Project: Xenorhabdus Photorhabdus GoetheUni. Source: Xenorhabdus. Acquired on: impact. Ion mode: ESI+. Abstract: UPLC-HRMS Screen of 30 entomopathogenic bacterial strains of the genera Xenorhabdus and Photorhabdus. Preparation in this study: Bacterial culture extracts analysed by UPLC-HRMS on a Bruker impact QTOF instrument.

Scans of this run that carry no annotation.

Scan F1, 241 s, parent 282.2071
110.0699 : 4; 112.0860 : 8; 116.0690 : 56; 120.0788 : 8; 127.0859 : 4
129.1013 : 16; 130.0880 : 2; 130.1045 : 2; 142.0966 : 12; 147.1125 : 3
155.0818 : 2; 156.0935 : 5; 157.1061 : 2; 169.1087 : 4; 186.1329 : 4
192.0939 : 7; 193.0984 : 4; 197.1007 : 5; 203.0843 : 10; 204.0918 : 7
205.1013 : 25; 206.1057 : 3; 214.1291 : 31; 217.1295 : 2; 220.0880 : 100
221.0934 : 22; 231.0823 : 6; 235.1122 : 18; 236.1128 : 3; 249.0955 : 2
257.1425 : 3; 263.1069 : 7; 263.9538 : 3; 275.2026 : 3; 279.0921 : 3
282.2087 : 5

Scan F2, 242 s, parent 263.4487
95.0836 : 12; 97.0991 : 3; 101.1055 : 6; 107.0836 : 3; 109.0996 : 4
121.1000 : 3; 123.1149 : 3; 129.1011 : 100; 130.0847 : 12; 130.1040 : 8
141.1016 : 4; 147.1119 : 10; 169.0971 : 3; 186.1236 : 4; 205.1330 : 3
222.1592 : 5; 240.1709 : 7; 252.9379 : 12; 253.1882 : 4; 256.1933 : 6
257.1967 : 17; 258.1815 : 4; 260.9511 : 5

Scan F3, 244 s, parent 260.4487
95.0841 : 8; 97.0997 : 4; 101.1057 : 7; 121.1001 : 3; 129.1010 : 100
130.0849 : 13; 130.1044 : 5; 144.1006 : 3; 147.1122 : 8; 186.1237 : 5
205.1338 : 3; 222.1611 : 5; 240.1704 : 5; 252.1872 : 3; 252.9389 : 3
253.1882 : 4; 256.1930 : 11; 257.1971 : 15; 258.1822 : 4; 258.1981 : 3

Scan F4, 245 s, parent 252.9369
102.0914 : 22; 105.0697 : 38; 110.0941 : 22; 112.0757 : 20; 116.0707 : 46
120.0790 : 46; 121.0993 : 30; 125.0687 : 28; 129.1009 : 59; 130.0662 : 21
136.0741 : 68; 143.1161 : 40; 144.0647 : 21; 144.1015 : 100; 155.0601 : 22
156.0755 : 26; 165.0548 : 25; 166.0551 : 31; 170.0597 : 39; 170.0770 : 20
182.0813 : 66; 183.1496 : 32; 184.0920 : 21; 186.0898 : 44; 186.1239 : 22
206.0947 : 22; 207.0905 : 24; 213.0926 : 25; 222.1080 : 31; 226.1186 : 31
234.2206 : 23; 235.2029 : 22; 238.1482 : 21; 250.1500 : 20; 250.7881 : 23
251.1476 : 25

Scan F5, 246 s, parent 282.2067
97.0747 : 2; 105.0324 : 1; 110.0702 : 2; 112.0858 : 7; 116.0691 : 100
120.0796 : 13; 127.0853 : 5; 129.1031 : 4; 139.0966 : 2; 142.0961 : 32
155.0802 : 3; 156.0952 : 7; 157.1076 : 2; 169.1085 : 11; 175.1189 : 1
186.1354 : 9; 192.0937 : 5; 193.0989 : 3; 197.1031 : 10; 203.0865 : 8
204.0918 : 3; 205.1013 : 19; 206.1050 : 2; 214.1294 : 69; 217.1312 : 3
220.0881 : 76; 221.0919 : 13; 223.1516 : 1; 231.0818 : 2; 235.1121 : 14
236.1150 : 5; 263.1069 : 7; 263.1406 : 2; 264.1108 : 2; 280.0958 : 2
282.2073 : 3

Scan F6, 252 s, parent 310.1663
98.0581 : 4; 101.0683 : 2; 101.1060 : 3; 104.0511 : 100; 105.0541 : 5
106.0469 : 6; 110.0696 : 5; 116.0683 : 3; 120.0791 : 16; 129.1008 : 18
130.0486 : 9; 130.0846 : 10; 147.0757 : 4; 147.1116 : 25; 148.1143 : 3
155.1171 : 3; 156.0763 : 2; 175.0918 : 3; 199.1153 : 4; 201.1221 : 7
206.0998 : 4; 217.1332 : 26; 218.1360 : 4; 226.1549 : 14; 227.1023 : 3
227.1402 : 2; 244.1286 : 4; 244.1652 : 97; 245.1286 : 14; 245.1478 : 9
245.1688 : 12; 251.1210 : 17; 279.1158 : 11; 286.1677 : 7; 300.1707 : 5
310.1661 : 3

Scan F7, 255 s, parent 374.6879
102.0532 : 11; 104.0511 : 16; 110.0697 : 2; 116.0698 : 2; 120.0797 : 6
122.0594 : 4; 129.1008 : 14; 130.0856 : 7; 136.0751 : 2; 140.0694 : 3
147.1115 : 20; 148.1165 : 2; 167.0815 : 76; 168.0840 : 8; 185.0919 : 43
186.0959 : 3; 188.0742 : 3; 209.1279 : 1; 215.0836 : 12; 216.0888 : 2
217.1335 : 21; 218.1380 : 3; 226.1551 : 10; 227.1597 : 1; 233.0954 : 39
234.0991 : 4; 235.0944 : 2; 243.0793 : 6; 244.1653 : 100; 245.1295 : 11
245.1502 : 12; 245.1658 : 13; 246.1708 : 2; 261.0901 : 4; 340.1338 : 5
341.6835 : 2

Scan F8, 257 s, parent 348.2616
110.0693 : 81; 116.0697 : 34; 120.0787 : 35; 127.0840 : 20; 129.1016 : 40
147.0750 : 20; 147.1094 : 11; 156.0762 : 54; 157.0830 : 27; 167.1174 : 11
170.0818 : 17; 171.1122 : 12; 171.1491 : 89; 185.0788 : 12; 185.1655 : 11
195.1131 : 15; 199.1452 : 57; 202.1208 : 16; 215.1392 : 12; 217.1348 : 12
223.1534 : 20; 226.1533 : 20; 227.1048 : 15; 229.1566 : 11; 244.1274 : 41
244.1654 : 45; 245.1273 : 18; 245.1474 : 16; 249.1292 : 100; 250.1329 : 11
251.1509 : 59; 263.1377 : 16; 279.1141 : 14; 303.1477 : 18; 342.2555 : 20
348.2625 : 70

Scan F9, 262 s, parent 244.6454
95.0843 : 1; 98.0580 : 11; 99.0617 : 2; 100.0737 : 1; 103.0524 : 5
105.0678 : 9; 106.0711 : 6; 109.0991 : 1; 112.0261 : 1; 114.0998 : 1
120.0793 : 100; 121.0827 : 6; 122.0943 : 3; 123.0959 : 1; 125.0706 : 3
126.0772 : 4; 129.1012 : 4; 130.0639 : 2; 131.0482 : 5; 137.0692 : 2
145.0851 : 1; 148.0748 : 4; 153.0644 : 9; 154.0723 : 96; 155.0753 : 9
172.1122 : 18; 173.1157 : 2; 189.1381 : 2; 190.0862 : 1; 200.1065 : 2
201.1099 : 1; 201.1823 : 1; 217.1321 : 26; 218.1372 : 4

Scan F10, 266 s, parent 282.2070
97.0989 : 4; 116.0701 : 5; 120.0805 : 6; 129.1013 : 29; 130.0846 : 5
141.1001 : 3; 147.1113 : 4; 190.0761 : 3; 192.0940 : 11; 203.0864 : 10
204.0935 : 6; 205.1018 : 21; 206.1022 : 5; 207.1138 : 3; 220.0883 : 100
221.0928 : 25; 222.1594 : 3; 231.0817 : 6; 235.1115 : 22; 236.1115 : 5
249.0896 : 3; 252.1789 : 3; 257.1981 : 9; 259.9454 : 4; 263.1073 : 10
263.9540 : 90; 264.2052 : 66; 264.7070 : 7; 265.1870 : 3; 269.2011 : 3
270.8626 : 3; 275.2089 : 4; 276.2064 : 6; 276.8678 : 3; 279.0927 : 5
282.2079 : 23

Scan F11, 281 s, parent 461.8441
110.0696 : 54; 116.0684 : 3; 128.0695 : 5; 129.1005 : 4; 136.0736 : 4
138.0657 : 2; 147.0761 : 3; 152.0807 : 7; 169.1330 : 3; 170.0811 : 5
178.1339 : 5; 183.1495 : 7; 188.0913 : 2; 206.1283 : 3; 211.1443 : 6
223.1550 : 56; 224.1569 : 7; 229.1552 : 14; 235.1458 : 3; 244.1293 : 3
245.1275 : 3; 251.1502 : 100; 252.1522 : 11; 263.1384 : 3; 319.2118 : 3
330.1910 : 3; 348.2039 : 6; 360.1930 : 3; 372.7058 : 3; 373.2077 : 3
427.1974 : 4; 433.2915 : 15; 441.3181 : 9; 444.2222 : 3; 459.3293 : 6
461.8436 : 5

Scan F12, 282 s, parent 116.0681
97.9523 : 100; 98.0588 : 86; 112.0446 : 83; 114.1057 : 75

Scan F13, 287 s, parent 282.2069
101.1055 : 2; 115.0857 : 2; 116.0688 : 2; 118.0635 : 1; 125.0700 : 2
129.1009 : 25; 130.0637 : 100; 130.1043 : 4; 131.0664 : 7; 132.0795 : 5
141.1013 : 2; 147.1115 : 2; 155.0809 : 2; 159.0912 : 4; 170.0598 : 7
192.0927 : 3; 203.0865 : 2; 205.1009 : 5; 220.0877 : 27; 221.0923 : 5
222.1612 : 2; 235.1108 : 5; 257.1973 : 4; 258.1958 : 2; 263.1076 : 1
263.2021 : 4; 263.9519 : 3; 267.7083 : 29; 267.9589 : 44; 268.2091 : 11
270.8572 : 2; 275.2060 : 2; 276.2041 : 2; 276.8680 : 4; 277.2010 : 3
282.2081 : 9

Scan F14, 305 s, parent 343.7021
98.0573 : 2; 110.0684 : 2; 112.0849 : 17; 116.0690 : 10; 120.0793 : 16
127.0850 : 7; 128.0697 : 3; 129.1012 : 14; 136.0743 : 4; 140.0816 : 3
140.1414 : 2; 141.1013 : 2; 142.0965 : 35; 154.0952 : 3; 155.0804 : 10
156.0768 : 2; 156.0939 : 14; 157.1077 : 14; 169.1081 : 17; 173.0915 : 2
183.1490 : 5; 186.1341 : 8; 197.1031 : 17; 214.1297 : 56; 215.1323 : 5
216.1333 : 5; 217.1336 : 11; 229.1546 : 100; 230.1569 : 15; 245.1253 : 2
257.1963 : 2; 274.1532 : 3; 278.1581 : 3; 294.1546 : 2; 295.1864 : 3
311.1828 : 13

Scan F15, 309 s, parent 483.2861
98.0587 : 1; 116.0694 : 1; 120.0795 : 2; 126.0536 : 2; 129.1005 : 1
169.1332 : 2; 183.1485 : 8; 199.1077 : 2; 211.1438 : 12; 215.1385 : 100
216.1415 : 10; 226.1539 : 1; 229.1548 : 2; 230.1119 : 2; 244.1293 : 2
308.1974 : 4; 312.1928 : 2; 316.1876 : 9; 316.6921 : 2; 317.1909 : 2
360.9445 : 2; 367.2162 : 4; 376.2225 : 4; 376.7222 : 1; 391.2339 : 1
409.2435 : 3; 415.7403 : 2; 417.7393 : 5; 418.2405 : 2; 421.2802 : 2
424.7473 : 2; 474.2825 : 8; 474.7830 : 4; 479.7569 : 3; 480.2592 : 1
483.2886 : 5

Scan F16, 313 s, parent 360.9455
97.0993 : 2; 101.1055 : 1; 116.0686 : 1; 121.1001 : 1; 129.1008 : 21
130.0851 : 3; 130.1035 : 1; 147.1118 : 2; 186.1240 : 2; 222.1603 : 1
240.1704 : 1; 257.1966 : 5; 263.1393 : 1; 275.2083 : 2; 282.2081 : 5
314.2166 : 1; 330.2507 : 1; 345.9299 : 2; 346.2640 : 1; 349.9291 : 1
350.2606 : 1; 351.9364 : 8; 352.2707 : 4; 354.9423 : 2; 355.2705 : 11
355.9383 : 3; 356.2726 : 1; 357.9402 : 21; 358.2744 : 10; 360.9462 : 100

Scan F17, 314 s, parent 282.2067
95.0829 : 8; 97.0986 : 4; 101.1059 : 5; 107.0840 : 4; 120.0793 : 27
129.1010 : 81; 130.0851 : 10; 147.1124 : 6; 166.0860 : 10; 171.1485 : 6
183.1313 : 12; 192.0914 : 4; 199.1433 : 13; 205.1010 : 15; 220.0879 : 36
221.0920 : 7; 235.1112 : 9; 240.1703 : 5; 257.1969 : 10; 263.1065 : 5
263.1419 : 4; 266.7048 : 16; 266.9542 : 6; 267.7084 : 6; 267.9592 : 6
270.8627 : 6; 270.9613 : 100; 271.2122 : 61; 271.7144 : 9; 273.9532 : 4
275.2088 : 4; 276.8654 : 7; 282.2081 : 43

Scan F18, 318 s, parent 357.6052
116.0690 : 13; 120.0788 : 6; 128.0699 : 3; 129.1008 : 25; 130.0847 : 3
141.1005 : 3; 155.1042 : 21; 169.1024 : 11; 183.1243 : 4; 183.1488 : 4
223.1184 : 4; 229.1544 : 100; 230.1572 : 12; 240.1441 : 18; 241.1460 : 3
257.1971 : 5; 282.2075 : 6; 291.1643 : 19; 337.1982 : 5; 345.9284 : 4
349.9279 : 12; 350.2618 : 10; 351.9359 : 15; 352.2682 : 5; 353.9274 : 3
354.9299 : 6; 355.2684 : 5; 355.9326 : 5

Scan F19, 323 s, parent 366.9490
104.0518 : 5; 116.0692 : 40; 117.0722 : 3; 120.0794 : 4; 128.0696 : 3
129.1013 : 25; 144.1008 : 4; 155.0800 : 5; 161.1296 : 3; 217.1327 : 6
229.1546 : 16; 245.1290 : 5; 257.1973 : 4; 286.8799 : 8; 287.2146 : 3
301.1895 : 5; 313.9109 : 3; 337.2198 : 4; 338.2278 : 3; 341.1826 : 3
345.9276 : 3; 346.9310 : 3; 351.9362 : 4; 356.2748 : 7; 356.9415 : 4
357.2486 : 3; 359.9326 : 3; 360.2624 : 5; 360.9449 : 25; 361.2790 : 16
363.9369 : 3; 365.2162 : 5; 366.9499 : 100

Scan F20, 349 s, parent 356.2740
95.0823 : 4; 109.1004 : 4; 116.0693 : 18; 128.0692 : 12; 129.1007 : 44
136.0829 : 4; 170.0798 : 11; 186.1240 : 3; 199.1801 : 4; 227.1754 : 5
229.1558 : 10; 257.1970 : 7; 268.0863 : 8; 276.2019 : 7; 277.1678 : 8
286.0957 : 5; 314.0956 : 3; 336.2539 : 3; 343.9113 : 3; 345.2568 : 6
349.9268 : 27; 350.2670 : 23; 350.9372 : 4; 351.2625 : 6; 352.2739 : 11
353.9282 : 3; 354.2605 : 4; 354.7370 : 4; 356.2730 : 100

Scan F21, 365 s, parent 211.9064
95.0476 : 7; 95.0835 : 25; 97.0619 : 5; 98.0589 : 11; 101.1060 : 11
102.0893 : 6; 105.0687 : 7; 109.0750 : 5; 109.0992 : 5; 111.0899 : 7
112.0754 : 10; 114.0892 : 10; 129.1011 : 100; 130.0849 : 19; 130.1027 : 6
138.1259 : 9; 139.0863 : 5; 146.1245 : 7; 147.1128 : 21; 155.1521 : 5
169.0976 : 5; 178.1236 : 4; 183.1502 : 7; 186.1233 : 8; 191.1405 : 5
196.8139 : 5; 197.1436 : 5; 207.9005 : 15; 208.1549 : 5; 211.9069 : 44

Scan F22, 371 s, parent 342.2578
95.0831 : 26; 105.0690 : 15; 116.0698 : 36; 120.0796 : 22; 128.0689 : 23
129.1007 : 100; 130.0852 : 20; 147.1139 : 18; 169.0969 : 14; 181.1297 : 15
211.1450 : 19; 222.1511 : 13; 228.1702 : 75; 257.1956 : 15; 275.2072 : 26
277.1990 : 12; 323.1400 : 12; 325.2405 : 12; 333.7463 : 19; 335.2151 : 12
340.2297 : 15; 340.2611 : 44

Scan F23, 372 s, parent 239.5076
95.0458 : 1; 96.0803 : 2; 97.0744 : 1; 103.0523 : 12; 105.0434 : 4
105.0682 : 100; 106.0707 : 12; 109.0986 : 4; 112.0354 : 1; 112.0728 : 2
113.1060 : 2; 118.0330 : 1; 121.0289 : 1; 122.0938 : 4; 129.1011 : 2
130.1088 : 1; 131.0256 : 1; 133.0716 : 1; 134.0950 : 1; 136.0759 : 1
141.1068 : 1; 142.0836 : 1; 143.1162 : 1; 145.9601 : 1; 147.0789 : 1
153.0109 : 1; 156.0629 : 1; 161.0509 : 1; 167.0607 : 5; 169.0734 : 1
185.0675 : 1; 185.9076 : 1; 204.1671 : 1; 211.0838 : 3; 214.1591 : 1
223.0865 : 1

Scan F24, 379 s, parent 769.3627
116.0693 : 7; 120.0793 : 15; 128.0699 : 6; 129.1003 : 4; 155.0813 : 5
167.1183 : 4; 170.0810 : 12; 171.1487 : 5; 173.1291 : 8; 183.1498 : 6
188.0923 : 8; 195.1127 : 5; 197.1296 : 6; 199.1429 : 7; 206.0811 : 28
211.1438 : 8; 213.1232 : 5; 215.1395 : 11; 217.1341 : 17; 229.1545 : 16
230.1144 : 7; 244.1303 : 6; 245.1281 : 9; 262.1436 : 19; 326.2077 : 9
342.1818 : 5; 360.1914 : 12; 376.2249 : 21; 419.2171 : 15; 420.2223 : 5
455.2728 : 5; 473.2756 : 100; 474.2808 : 20; 582.2819 : 9; 583.2812 : 5
769.3639 : 49

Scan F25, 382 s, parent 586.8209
116.0694 : 100; 117.0728 : 14; 120.0793 : 73; 126.0532 : 22; 128.0690 : 17
129.1006 : 48; 155.0792 : 22; 166.0863 : 50; 170.0800 : 24; 171.1485 : 27
183.1488 : 64; 199.1087 : 49; 199.1437 : 32; 211.1440 : 72; 212.1419 : 13
213.0863 : 15; 213.1583 : 13; 215.1384 : 24; 217.1345 : 42; 219.1478 : 15
227.1022 : 31; 229.1550 : 67; 230.1163 : 22; 231.1230 : 83; 232.1285 : 17
245.1257 : 26; 259.1193 : 30; 326.2073 : 84; 327.2099 : 21; 342.1808 : 32
344.1844 : 21; 360.1925 : 17; 392.1799 : 45; 455.2642 : 23; 583.3225 : 61
584.3262 : 22

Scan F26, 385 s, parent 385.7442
95.0842 : 4; 98.0583 : 9; 101.1059 : 4; 120.0792 : 100; 121.0815 : 6
126.0545 : 7; 128.0703 : 5; 129.1011 : 27; 130.0645 : 4; 130.1033 : 7
132.0797 : 4; 132.1007 : 21; 136.0740 : 4; 167.1176 : 7; 169.1337 : 18
171.1490 : 44; 172.1162 : 6; 172.1528 : 6; 184.1387 : 15; 188.1430 : 12
195.1120 : 13; 197.1293 : 15; 198.1349 : 7; 199.1436 : 48; 212.1386 : 5
217.1328 : 12; 229.1553 : 4; 277.1529 : 7; 279.1725 : 4; 280.2017 : 6
294.1805 : 7; 296.1962 : 6; 298.2118 : 18; 314.1862 : 5; 342.1826 : 10
376.2224 : 4

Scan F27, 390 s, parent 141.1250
101.0378 : 27; 104.0557 : 35; 112.0839 : 44; 115.0538 : 37; 116.0282 : 9
116.9688 : 35; 117.0563 : 100; 120.0470 : 25; 121.9655 : 13; 126.9652 : 15

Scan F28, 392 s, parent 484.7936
120.0789 : 11; 132.1006 : 73; 133.1035 : 5; 169.1340 : 4; 171.1129 : 4
197.1279 : 4; 199.1071 : 7; 217.1332 : 5; 241.1904 : 5; 245.1273 : 4
279.1697 : 11; 280.1682 : 4; 296.1964 : 7; 297.1861 : 100; 297.6880 : 26
298.1775 : 19; 331.7143 : 4; 342.1816 : 12; 345.7124 : 84; 346.2136 : 27
346.7165 : 7; 369.2494 : 5; 376.2215 : 9; 395.2649 : 8; 397.2439 : 29
398.2471 : 6; 405.2489 : 4; 419.2478 : 12; 419.7492 : 4; 447.2130 : 8
468.3181 : 6; 473.2751 : 30; 474.2784 : 7; 475.7899 : 5; 478.3025 : 6
484.7956 : 13

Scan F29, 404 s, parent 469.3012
110.0593 : 3; 111.0427 : 4; 112.0740 : 12; 116.0689 : 2; 128.0690 : 21
129.0714 : 3; 129.1007 : 4; 138.0527 : 4; 140.1054 : 4; 149.0592 : 4
154.0841 : 2; 156.0643 : 7; 159.0445 : 8; 168.1017 : 10; 170.0810 : 8
176.0711 : 4; 197.0954 : 3; 215.1060 : 22; 216.1091 : 5; 232.1331 : 22
233.1177 : 10; 239.1386 : 8; 250.1437 : 21; 251.1470 : 4; 276.1236 : 5
342.1703 : 2; 370.1652 : 3; 387.1901 : 7; 388.1787 : 6; 405.2021 : 20
406.2048 : 10; 429.2009 : 8; 430.2072 : 4; 447.2122 : 100; 448.2157 : 43
449.2192 : 10

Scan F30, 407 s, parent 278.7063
95.0840 : 7; 96.0794 : 5; 101.1063 : 5; 103.0522 : 10; 105.0313 : 7
105.0680 : 34; 106.0720 : 6; 109.0997 : 4; 111.0880 : 6; 112.0725 : 7
115.0523 : 16; 129.1006 : 49; 130.1059 : 7; 144.0796 : 10; 149.1077 : 9
169.0921 : 4; 178.0773 : 4; 189.0708 : 6; 190.0756 : 9; 191.0856 : 53
192.0928 : 78; 193.0950 : 7; 201.0466 : 9; 202.0791 : 12; 203.0855 : 32
204.0909 : 14; 205.0996 : 19; 206.1375 : 4; 213.1607 : 4; 219.0799 : 6
220.0874 : 100; 221.0902 : 12; 235.1113 : 8; 236.1150 : 7; 249.1735 : 6
250.1527 : 4

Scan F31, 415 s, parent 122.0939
95.0453 : 3; 99.9458 : 16; 102.9826 : 2; 103.0533 : 51; 104.0560 : 6
105.0444 : 13; 105.0682 : 100; 106.0708 : 8; 107.1262 : 3; 109.9425 : 8
118.0798 : 2; 119.9305 : 44; 120.0420 : 6

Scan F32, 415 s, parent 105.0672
95.0480 : 21; 96.9703 : 3; 101.0761 : 4; 102.0439 : 15; 103.0529 : 100
105.0692 : 89

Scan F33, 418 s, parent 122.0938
95.0508 : 11; 96.0552 : 3; 98.1199 : 4; 99.9459 : 5; 103.0512 : 38
103.0961 : 2; 104.0549 : 4; 105.0681 : 100; 106.0736 : 8; 107.9445 : 6
109.9439 : 10; 110.1133 : 2; 110.9441 : 4; 112.9456 : 4; 119.0664 : 4

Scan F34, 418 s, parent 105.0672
95.0468 : 52; 103.0528 : 100; 105.0681 : 45

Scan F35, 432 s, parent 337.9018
95.0836 : 16; 98.0574 : 6; 109.1003 : 15; 111.0905 : 7; 114.0999 : 5
129.1015 : 100; 130.0641 : 6; 130.1223 : 8; 132.1006 : 6; 140.0718 : 7
144.0792 : 9; 144.1034 : 7; 147.1109 : 10; 151.0854 : 10; 157.0963 : 6
158.0614 : 5; 169.0432 : 6; 169.0939 : 6; 175.0608 : 5; 185.0934 : 6
187.0777 : 6; 189.8674 : 6; 204.0925 : 6; 206.1324 : 7; 208.1082 : 6
220.0858 : 7; 222.1103 : 6; 240.1726 : 6; 258.1746 : 12; 267.1808 : 6
275.2094 : 8; 291.0005 : 6; 324.2046 : 7; 324.3260 : 6; 326.1956 : 6
335.0986 : 5

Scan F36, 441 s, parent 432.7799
95.0836 : 12; 105.0683 : 31; 111.0891 : 11; 112.0847 : 11; 116.0697 : 26
120.0799 : 15; 122.0956 : 22; 128.0676 : 17; 129.1043 : 13; 130.0857 : 12
130.1060 : 12; 143.0828 : 17; 144.0810 : 10; 169.0965 : 15; 170.0801 : 11
192.1375 : 52; 194.1180 : 13; 212.1400 : 12; 215.1379 : 19; 221.0985 : 11
240.1375 : 100; 241.1414 : 19; 245.1859 : 17; 286.1764 : 12; 294.1770 : 10
295.0662 : 11; 313.9648 : 10; 328.1773 : 12; 343.2361 : 11; 357.2177 : 18
376.2389 : 11; 383.2495 : 13; 402.2761 : 11; 410.7665 : 11; 419.2866 : 10
425.2784 : 12

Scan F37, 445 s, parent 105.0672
95.0474 : 43; 96.0505 : 7; 102.0448 : 11; 103.0524 : 100; 105.0685 : 61

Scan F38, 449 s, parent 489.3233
116.0671 : 8; 133.0841 : 10; 143.0798 : 14; 169.0951 : 8; 185.1273 : 7
185.1653 : 11; 199.1795 : 23; 213.1596 : 11; 215.1375 : 15; 227.1755 : 11
240.1365 : 11; 250.1761 : 12; 268.1642 : 8; 286.1758 : 49; 287.1805 : 6
310.2112 : 14; 333.7354 : 6; 339.2042 : 7; 357.2134 : 23; 362.0980 : 24
391.2645 : 13; 409.2786 : 15; 418.7830 : 11; 425.7939 : 14; 432.7795 : 20
433.2863 : 8; 439.7929 : 23; 440.2918 : 23; 440.8015 : 8; 456.2785 : 7
466.2981 : 7; 475.3271 : 55; 475.8282 : 25; 476.3286 : 7; 480.3143 : 8
489.3236 : 100

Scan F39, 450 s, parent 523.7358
102.0666 : 5; 116.0684 : 5; 120.0793 : 24; 131.0862 : 4; 133.0856 : 13
136.0746 : 85; 137.0772 : 13; 146.0906 : 3; 155.0998 : 4; 186.9994 : 42
188.0054 : 3; 229.1559 : 5; 231.1543 : 4; 235.1554 : 3; 240.1372 : 15
241.1428 : 5; 247.1434 : 6; 267.0614 : 31; 268.0620 : 4; 285.0724 : 100
286.0750 : 18; 287.0704 : 5; 292.1068 : 7; 299.1371 : 8; 307.0516 : 8
311.0888 : 4; 312.0327 : 3; 327.1320 : 9; 394.2162 : 4; 442.2076 : 4
490.1973 : 7; 490.3066 : 3; 516.3373 : 5; 521.1556 : 3; 521.3492 : 5
521.8635 : 3

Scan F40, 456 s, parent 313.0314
95.0848 : 55; 101.1043 : 11; 115.0309 : 19; 121.1008 : 9; 123.1197 : 13
129.0999 : 15; 130.0658 : 9; 130.0847 : 13; 130.0998 : 9; 133.9715 : 9
143.0259 : 17; 143.9576 : 23; 159.0898 : 18; 162.8989 : 9; 171.0233 : 49
171.9754 : 100; 172.0229 : 23; 172.9852 : 11; 179.0253 : 15; 185.9923 : 39
189.0633 : 12; 193.0081 : 9; 194.9277 : 10; 196.9853 : 14; 198.9992 : 25
200.1586 : 11; 210.0378 : 14; 211.0023 : 19; 240.8783 : 9; 248.9616 : 9
254.9003 : 10; 267.0617 : 20; 269.1461 : 10; 269.8977 : 9; 284.0701 : 14
289.2186 : 10
